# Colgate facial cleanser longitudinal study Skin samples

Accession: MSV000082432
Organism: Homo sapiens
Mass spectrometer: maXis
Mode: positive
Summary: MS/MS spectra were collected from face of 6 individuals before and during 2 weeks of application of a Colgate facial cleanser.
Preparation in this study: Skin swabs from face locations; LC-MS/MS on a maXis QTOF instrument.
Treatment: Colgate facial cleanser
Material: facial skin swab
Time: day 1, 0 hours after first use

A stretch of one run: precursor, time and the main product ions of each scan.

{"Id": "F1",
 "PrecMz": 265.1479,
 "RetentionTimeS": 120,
 "mzs": [265.146,149.025,120.079,207.095,219.148,257.065,189.089,202.127,173.061,214.118,121.081,167.063,218.120,221.071,167.091,204.084,229.122,247.132,171.080],
 "intensities": [999,162,144,138,138,135,124,120,111,104,93,91,91,82,80,80,78,67,44]}

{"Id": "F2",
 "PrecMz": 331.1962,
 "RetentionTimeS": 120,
 "mzs": [149.058,167.077,290.026,331.198,137.057,329.191,223.099,315.146,166.067,225.146,273.055,329.235,217.138,187.097,315.113,206.125,172.061,171.115,247.026,263.021,132.097,211.090,307.211,240.876,187.142,277.095,185.103,309.066],
 "intensities": [999,469,461,414,314,306,298,287,248,240,240,236,232,221,213,205,197,186,182,182,170,170,170,166,163,163,159,159]}

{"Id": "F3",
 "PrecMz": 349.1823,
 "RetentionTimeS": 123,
 "mzs": [349.179,185.079,186.083,347.185,333.150,321.193,209.005,305.125,296.021,170.053,209.080,211.080,294.127,347.104,204.103,189.081,199.067,248.144,291.085,173.123,326.031,157.062,285.112,227.119,215.053,333.195,307.210,347.225],
 "intensities": [999,749,215,118,97,96,94,87,75,71,71,69,66,65,64,62,62,60,60,59,55,53,51,49,42,40,37,31]}

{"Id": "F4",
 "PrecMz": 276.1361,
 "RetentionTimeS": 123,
 "mzs": [162.037,217.105,211.128,243.237,231.919,233.060,241.139,257.151,257.249,219.067,209.050,177.167,106.048,144.066,273.127,206.058,252.741,216.169],
 "intensities": [999,244,236,236,213,213,213,194,194,174,170,166,163,163,151,143,139,58]}

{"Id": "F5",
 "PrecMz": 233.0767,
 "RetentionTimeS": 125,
 "mzs": [233.076,215.129,155.106,188.112,205.084,170.993,172.129,215.083,179.100,111.956,147.173],
 "intensities": [999,87,83,78,62,59,59,54,51,39,23]}

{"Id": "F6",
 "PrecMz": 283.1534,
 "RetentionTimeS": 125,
 "mzs": [223.098,243.238,281.139,133.084,266.136,109.102,89.056,137.091,178.113,158.090,139.116,195.125,177.106,237.218,224.098,241.140,161.131,239.052,239.136,273.106,243.134,247.201,262.255,137.128,132.100,264.135,266.186,244.226],
 "intensities": [999,948,579,507,492,478,463,449,434,405,398,398,391,376,362,362,355,347,347,340,326,326,311,290,282,282,253,246]}

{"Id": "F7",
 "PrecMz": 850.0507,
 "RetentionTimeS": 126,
 "mzs": [808.004,850.059,675.986,543.972,501.163,809.009,460.985,565.971,431.952,502.015,563.963,210.062,328.976,220.049,299.930,276.970,670.133,251.038,348.968,370.149,175.986,232.073,253.075,320.909,782.414,471.956,677.972,193.995],
 "intensities": [999,422,217,184,134,128,120,107,106,103,103,92,92,88,88,84,84,81,81,81,78,78,78,78,78,74,74,72]}

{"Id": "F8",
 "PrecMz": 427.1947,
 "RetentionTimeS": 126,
 "mzs": [265.142,425.206,247.127,225.113,202.063,185.092,425.135,268.136,203.103,257.108,219.133,263.232,246.142,86.099,171.076,239.090,311.216,197.039,238.114,183.150,193.155,407.260,249.036,323.112,427.189,213.122,383.225,277.077],
 "intensities": [999,218,196,135,130,113,113,112,107,101,100,100,98,96,96,96,91,90,90,88,88,88,85,85,85,83,78,76]}

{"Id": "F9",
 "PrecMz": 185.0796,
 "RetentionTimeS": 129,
 "mzs": [185.079,169.098,154.056,167.115,153.052,177.982,125.058,121.101,129.975,155.033,93.069,145.102,183.133,179.914],
 "intensities": [999,190,174,151,138,116,113,101,101,99,91,86,74,68]}

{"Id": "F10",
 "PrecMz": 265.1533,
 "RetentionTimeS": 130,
 "mzs": [265.149,205.086,157.104,204.137,166.085,185.134,197.083,193.086,247.009,133.100,260.085,120.081,220.088,246.180,170.971,247.055,109.099,247.139,203.106,255.036,260.121,190.209,207.103,262.735],
 "intensities": [999,137,113,110,91,87,75,74,74,70,65,62,62,62,59,57,54,51,45,43,42,32,22,19]}

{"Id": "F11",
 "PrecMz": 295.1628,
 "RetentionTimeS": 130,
 "mzs": [295.159,136.075,236.127,255.240,208.103,235.106,237.123,91.054,250.134,109.100,226.129,276.206,249.161,273.101,239.168,257.076,241.113,158.985,137.072,97.036,209.085,186.057,233.128,173.125,240.148,123.048,271.085,293.131],
 "intensities": [999,891,343,205,196,196,190,188,188,173,173,170,164,161,155,155,152,141,135,132,129,126,126,123,123,114,114,108]}

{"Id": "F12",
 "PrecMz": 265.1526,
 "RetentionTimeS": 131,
 "mzs": [265.151,102.061,166.082,205.087,140.040,167.091,144.098,247.263,120.077,213.112,249.120],
 "intensities": [999,449,388,379,296,296,259,236,231,162,79]}

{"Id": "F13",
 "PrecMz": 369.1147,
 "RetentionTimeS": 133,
 "mzs": [369.116,367.178,367.138,204.132,115.048,324.188,300.035,307.137,168.068,183.081,356.164,254.122,340.153,223.039,175.072,247.095,319.108,187.025,336.197,102.056,269.038,189.127,285.046,199.003,286.157,220.094,231.097,299.191],
 "intensities": [999,247,230,186,182,161,157,155,142,140,140,134,134,128,121,117,117,111,111,109,105,103,103,101,98,94,94,90]}

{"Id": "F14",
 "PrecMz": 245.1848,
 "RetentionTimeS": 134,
 "mzs": [245.183,86.094,211.134,169.092,131.049,185.128,141.090,118.084,193.163,198.139,230.145,170.059,114.052,228.162,187.132,199.133,193.090,213.121,200.181,166.119,229.143,182.152,199.183,144.978,211.171,169.141],
 "intensities": [999,380,270,133,127,122,118,114,114,110,106,104,97,95,93,93,84,70,68,66,61,57,34,30,25,21]}

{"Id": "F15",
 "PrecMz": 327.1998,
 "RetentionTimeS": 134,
 "mzs": [325.167,133.084,177.115,141.166,150.040,231.051,239.136,120.961,153.130,171.073,249.109,116.069,293.159,204.112,209.111,293.101,291.307,115.072,137.054,99.040,197.042,297.127,260.102,312.123,284.995,87.045,303.293,136.078],
 "intensities": [999,669,641,362,344,344,339,325,325,311,306,293,293,279,279,279,269,265,265,255,255,255,251,246,242,237,237,232]}

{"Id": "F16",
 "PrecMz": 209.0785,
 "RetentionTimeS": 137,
 "mzs": [209.077,166.062,194.061,149.061,179.065,178.062,107.047,113.967,173.086,121.063,182.089,130.980,180.109,205.033,194.206],
 "intensities": [999,301,233,169,169,161,135,128,128,121,109,104,93,83,45]}

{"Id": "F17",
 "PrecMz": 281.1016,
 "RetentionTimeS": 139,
 "mzs": [187.084,153.133,222.101,279.141,236.091,129.056,245.133,246.229,128.071,201.143,265.095,263.232,238.124,97.024,261.223,191.019,240.100,241.134,221.116,213.108,234.150,99.042,229.058,274.140,279.215,271.998,262.102,141.129],
 "intensities": [999,919,908,746,724,701,666,632,597,597,563,528,517,494,471,459,459,459,448,425,402,379,379,367,310,276,161,138]}

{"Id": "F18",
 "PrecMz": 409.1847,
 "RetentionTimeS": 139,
 "mzs": [409.185,365.147,278.156,392.185,407.189,321.123,193.083,390.133,166.053,368.225,179.183,185.083,157.100,241.140,233.061,267.153,305.146,277.187,287.110,319.152,325.158,322.979,348.195,120.084,214.159,248.090,393.212,363.163],
 "intensities": [999,366,343,179,177,168,152,147,141,135,133,133,123,123,120,120,118,116,114,110,110,106,106,104,104,104,104,102]}

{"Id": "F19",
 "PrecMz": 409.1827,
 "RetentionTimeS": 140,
 "mzs": [409.187,393.190,407.181,263.131,193.121,237.114,85.034,391.115,301.121,365.141,195.024,241.051,270.113,391.135,196.051,206.084,240.122,351.162,330.144,369.097,167.065,248.138,340.150,233.077,278.166,231.142,337.106,349.177],
 "intensities": [999,129,123,121,110,109,96,93,89,86,83,80,80,80,76,75,74,71,70,70,68,68,68,66,65,64,64,63]}

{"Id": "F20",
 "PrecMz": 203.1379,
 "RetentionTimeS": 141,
 "mzs": [203.138,187.092,87.057,179.027,184.972,107.081,142.118,157.117],
 "intensities": [999,190,135,123,103,95,81,62]}

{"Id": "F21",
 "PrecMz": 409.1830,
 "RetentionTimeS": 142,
 "mzs": [409.182,407.187,235.093,278.162,223.098,389.186,207.101,258.063,364.182,205.063,191.069,332.137,136.075,271.163,339.211,401.280,231.027,391.196,317.191,363.205,211.063,362.173,120.077,219.052,349.174,320.146,293.272,335.180],
 "intensities": [999,254,98,97,92,73,71,69,66,63,59,59,58,57,53,53,52,52,50,49,47,47,45,44,44,43,42,42]}

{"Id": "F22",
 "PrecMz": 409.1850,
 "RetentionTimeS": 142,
 "mzs": [409.183,407.185,124.037,161.003,97.065,174.060,261.121,211.090,239.090,337.128,287.059,247.153,247.058,341.184,383.128,368.126,374.200,349.177,199.148,235.094,195.064,393.064,339.168,310.055,349.132,337.064,167.070,378.163],
 "intensities": [999,409,114,104,96,90,85,81,81,80,74,70,66,65,65,62,62,61,60,56,55,53,52,51,50,48,46,46]}

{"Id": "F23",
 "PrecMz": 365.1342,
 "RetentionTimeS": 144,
 "mzs": [363.196,363.229,93.066,107.039,363.136,201.147,139.047,233.138,349.144,346.168,347.159,130.046,237.117,302.063,121.042,303.089,195.098,207.084,297.725,140.052,166.072,207.127,277.071,153.065,197.098,301.084,360.178,120.077],
 "intensities": [999,936,918,690,645,627,581,581,581,563,563,527,527,527,518,518,509,500,500,491,481,481,472,445,436,436,418,409]}

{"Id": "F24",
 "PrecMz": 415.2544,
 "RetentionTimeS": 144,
 "mzs": [133.087,371.232,203.068,334.143,209.157,327.197,223.156,356.203,397.212,261.189,240.172,273.138,239.149,283.158,304.193,123.043,368.204,175.105,397.381,353.161,413.195,235.098,276.096,284.159,378.092,353.185,241.087,127.075],
 "intensities": [999,332,296,296,288,284,260,260,260,252,244,244,240,240,240,236,232,224,224,212,212,208,208,204,204,196,192,188]}

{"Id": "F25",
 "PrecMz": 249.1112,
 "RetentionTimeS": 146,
 "mzs": [193.096,187.070,203.090,159.056,227.090,205.077,110.092,191.036,116.980,160.058,175.071,161.107,231.106,133.045,163.070,189.084,223.066,131.080,213.095,195.122,233.187,174.039,177.104,217.044,185.063,191.106,113.015,207.128],
 "intensities": [999,873,765,720,711,657,612,612,603,585,585,567,558,549,540,513,504,495,495,477,423,414,405,396,342,315,306,288]}

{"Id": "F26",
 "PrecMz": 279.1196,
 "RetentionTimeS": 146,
 "mzs": [120.087,91.049,262.159,186.949,243.089,234.055,243.153,175.126,277.085,115.048,133.067,86.103,140.091,234.153,193.979,244.182,186.103,237.032,87.102,173.109,158.073,215.094,115.089,216.034,277.140,233.174,196.151,262.135],
 "intensities": [999,339,321,318,269,265,258,248,241,220,210,206,203,196,189,189,185,185,178,175,171,171,164,164,164,150,147,147]}

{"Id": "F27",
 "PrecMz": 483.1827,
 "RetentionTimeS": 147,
 "mzs": [483.176,481.254,181.045,281.127,315.113,267.157,285.142],
 "intensities": [999,808,69,46,35,27,25]}

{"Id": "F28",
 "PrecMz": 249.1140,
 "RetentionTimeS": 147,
 "mzs": [159.080,107.047,187.076,219.094,217.053,189.083,100.047,114.098,199.069,205.087,120.079,213.120,209.199,175.022,156.050,203.066,127.075,161.099,231.088,137.018,221.009,213.149,231.142,115.035,144.052,158.988,191.105,221.059],
 "intensities": [999,870,679,598,571,544,537,510,503,476,442,442,374,367,360,360,353,306,299,292,292,285,285,279,251,251,251,251]}

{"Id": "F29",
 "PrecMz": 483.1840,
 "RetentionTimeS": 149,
 "mzs": [483.189,481.269,181.044,137.061,235.114,137.099,330.090,245.129,481.213,219.064,249.119,270.110,252.124,268.136,158.124,183.117,403.119,266.129],
 "intensities": [999,825,52,47,33,31,31,31,31,30,29,28,28,27,27,26,26,25]}

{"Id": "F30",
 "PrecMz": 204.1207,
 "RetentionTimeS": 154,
 "mzs": [158.115,204.117,186.115,159.091,132.080,86.095,159.119,102.064,86.087,185.138,133.100,187.080,120.090,125.076,129.067,175.076],
 "intensities": [999,533,248,148,131,126,112,100,86,81,66,48,44,43,43,36]}

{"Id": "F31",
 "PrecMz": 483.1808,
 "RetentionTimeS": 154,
 "mzs": [481.277,137.049,464.251,285.137,253.148,133.056,281.115,315.126,327.107,223.134,184.065,194.088,268.176,480.669,133.072,335.098,183.050,283.136,195.158,440.290,140.038,155.034,327.142,195.097,249.104,251.058,267.155,257.119],
 "intensities": [999,86,70,60,56,55,54,51,50,48,47,44,44,44,43,42,40,40,38,38,38,36,36,35,35,35,34,33]}

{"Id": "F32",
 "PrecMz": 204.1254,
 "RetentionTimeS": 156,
 "mzs": [158.116,186.108,159.118,86.093],
 "intensities": [999,125,60,30]}

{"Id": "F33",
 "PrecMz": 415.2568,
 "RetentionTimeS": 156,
 "mzs": [415.258,133.090,177.113,371.227,221.148,89.067,134.093,327.199,413.193,309.225,254.136,367.114,89.050,265.174,219.081,97.030,309.138,237.098,184.056,397.249,159.063,177.071,251.109,250.087,259.167,283.162,173.098,372.202],
 "intensities": [999,299,199,161,100,91,85,65,60,59,57,57,57,57,55,53,52,50,50,48,47,44,44,43,40,39,37,37]}

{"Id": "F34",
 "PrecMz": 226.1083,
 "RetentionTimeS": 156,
 "mzs": [127.071,99.042,209.187,137.062,191.175,93.069,124.084,209.152,123.115,137.128,113.021,205.084,209.070,100.045,207.141,133.093,191.143,180.037,169.083,181.121,178.053,163.084,153.093,167.028,107.082,162.133,165.121,95.088],
 "intensities": [999,992,898,775,659,644,644,623,608,536,521,485,478,456,449,420,405,376,369,362,340,333,318,289,282,268,268,261]}

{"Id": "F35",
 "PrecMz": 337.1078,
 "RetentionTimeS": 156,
 "mzs": [335.157,161.138,191.079,158.121,147.061,163.072,247.081,321.155,185.076,137.040,203.093,264.167,248.172,273.224,149.085,331.206,160.128,195.006,279.111,258.150,258.198,247.160,216.130,335.114,274.118,335.221,315.052,334.864],
 "intensities": [999,662,551,515,441,423,411,411,404,398,392,392,368,368,355,343,306,300,282,270,270,257,245,245,233,221,196,190]}

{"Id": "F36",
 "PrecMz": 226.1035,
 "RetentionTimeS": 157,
 "mzs": [226.104,191.133,113.018,207.136,153.089,177.055,127.074,149.095,150.063,209.152,109.063,151.109,119.087,123.073,131.091,167.099,100.048,161.095,137.128,157.987,179.111,101.058,179.077,191.173,123.115,159.076,167.062,185.109],
 "intensities": [999,102,99,99,63,62,58,57,57,55,54,53,53,46,43,43,40,40,37,35,35,35,33,31,27,26,25,23]}

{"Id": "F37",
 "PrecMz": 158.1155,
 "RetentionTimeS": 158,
 "mzs": [158.117,125.003,113.059,106.990,83.087],
 "intensities": [999,323,182,172,50]}

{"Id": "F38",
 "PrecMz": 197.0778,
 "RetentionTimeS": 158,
 "mzs": [197.076,165.051,126.127,141.088,121.036,123.087,109.069,106.990,179.106,169.153,123.042],
 "intensities": [999,110,103,91,87,82,78,75,72,59,54]}

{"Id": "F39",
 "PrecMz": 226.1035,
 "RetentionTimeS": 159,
 "mzs": [226.104,209.151,207.136,191.143,124.126,163.112,162.136,171.062,139.045,147.039,151.072,109.103,152.058,99.041,123.119,98.066,113.056,173.130,99.081,109.062,107.082,179.136,170.054,149.094,85.066,123.076,135.986],
 "intensities": [999,400,214,187,153,141,135,130,122,119,119,115,112,110,107,97,97,94,93,88,84,73,67,65,60,45,42]}

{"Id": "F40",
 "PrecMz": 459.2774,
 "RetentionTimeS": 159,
 "mzs": [459.279,177.108,133.086,221.138,327.199,175.092,222.143,309.193,89.058,456.247,283.151,302.127,410.129,191.103,305.087,415.263,266.170,342.956,99.058,211.079,279.156,402.200,407.209,131.072,176.080,257.110,307.119,129.102],
 "intensities": [999,523,467,172,142,133,123,107,103,95,94,91,89,88,82,82,79,76,69,68,67,65,65,63,61,61,60,58]}

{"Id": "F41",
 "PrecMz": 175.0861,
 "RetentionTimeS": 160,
 "mzs": [157.089,158.010,99.008,111.080,112.085,156.989,159.076,166.121,98.939],
 "intensities": [999,718,604,550,476,302,302,235,148]}

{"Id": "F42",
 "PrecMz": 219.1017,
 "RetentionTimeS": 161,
 "mzs": [219.099,189.090,157.061,176.119,202.083,185.101,143.046,163.074,177.057,191.104,129.065,115.055,201.112,169.062,174.065,172.168],
 "intensities": [999,158,115,68,63,60,59,57,57,57,56,49,38,36,14,11]}

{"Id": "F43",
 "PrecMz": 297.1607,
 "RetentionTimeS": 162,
 "mzs": [279.133,211.073,257.246,295.147,199.075,277.122,261.193,95.083,234.151,255.108,161.000,164.109,280.141,87.038,295.115,278.112,253.119,254.173,189.027,210.092,77.018,277.152,147.080,151.149,215.033,234.124,263.147,295.185],
 "intensities": [999,766,679,667,469,362,351,328,328,320,297,294,286,278,259,244,240,236,233,214,202,202,198,187,175,175,175,168]}

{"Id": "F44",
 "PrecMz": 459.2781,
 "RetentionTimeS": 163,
 "mzs": [459.277,177.114,133.084,89.058,457.200,415.252,327.118,129.100,283.172,374.077,293.100,91.053,210.117,175.080,385.086,457.236,269.058,395.193,221.136,99.005,294.061,375.072,416.188,279.123,118.080,214.118,136.070,222.137],
 "intensities": [999,414,310,245,188,139,136,125,124,116,114,109,105,103,102,102,100,95,94,88,88,86,86,83,81,81,80,78]}

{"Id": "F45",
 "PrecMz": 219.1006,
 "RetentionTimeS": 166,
 "mzs": [219.098,201.088,189.090,174.063,181.039,171.069,129.844,159.066,169.062,129.067,192.099,128.060,170.072,158.070,186.067,96.087,99.043,176.116],
 "intensities": [999,155,137,65,61,58,56,56,56,45,44,43,36,29,27,22,17,15]}

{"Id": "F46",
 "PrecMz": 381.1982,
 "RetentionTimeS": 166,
 "mzs": [381.194,363.156,364.150,379.207,363.179,179.066,345.172,323.166,215.140,338.192,187.071,249.110,287.127,346.147,327.153,187.106,271.077,155.011,336.159,129.068,201.124,265.115,345.148,269.107,207.134,150.055,173.132,357.816],
 "intensities": [999,253,218,201,192,135,132,118,117,111,106,96,96,96,93,92,91,87,87,86,86,86,86,83,78,77,77,75]}

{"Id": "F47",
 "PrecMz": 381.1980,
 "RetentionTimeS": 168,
 "mzs": [381.198,363.151,345.141,345.174,302.120,327.138,334.139,114.100,95.061,158.993,171.107,187.143,379.200,183.050,233.105,364.127,161.056,157.116,211.120,209.080,331.169,363.196,188.144,291.169,203.138,238.108,356.188,172.081],
 "intensities": [999,504,294,180,90,90,84,83,82,77,76,74,71,69,68,68,67,63,63,62,62,61,60,60,59,57,57,56]}

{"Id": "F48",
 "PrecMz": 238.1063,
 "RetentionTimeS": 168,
 "mzs": [192.099,238.104,120.077,166.085,193.105,220.093,219.097,167.084],
 "intensities": [999,691,379,183,131,124,74,64]}

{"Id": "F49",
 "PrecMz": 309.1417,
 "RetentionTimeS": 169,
 "mzs": [307.154,307.196,251.182,133.089,151.117,139.123,307.108,169.126,153.042,99.042,263.103,237.059,275.160,225.146,99.078,209.112,293.227,278.219,251.156,205.048,238.048,291.184,137.061,181.025,251.120,107.090,194.081,182.140],
 "intensities": [999,560,414,365,360,356,346,331,326,317,317,312,302,297,278,273,268,263,258,248,248,248,244,229,229,224,224,214]}

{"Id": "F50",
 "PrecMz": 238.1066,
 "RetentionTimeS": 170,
 "mzs": [192.100,238.105,120.079,166.085,193.102,220.098,219.096],
 "intensities": [999,612,225,185,123,114,59]}

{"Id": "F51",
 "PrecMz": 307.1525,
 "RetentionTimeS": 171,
 "mzs": [239.114,189.129,149.137,297.150,291.148,235.012,167.110,212.984,261.073,194.081,248.174,167.068,198.125,247.001,205.064,277.165,117.091,181.051,159.073,178.131,289.124,176.093,200.112,244.207,253.177,208.999,283.083,283.177],
 "intensities": [999,606,600,500,464,449,435,435,428,407,393,371,364,357,350,350,343,343,335,335,335,328,321,307,307,300,293,285]}
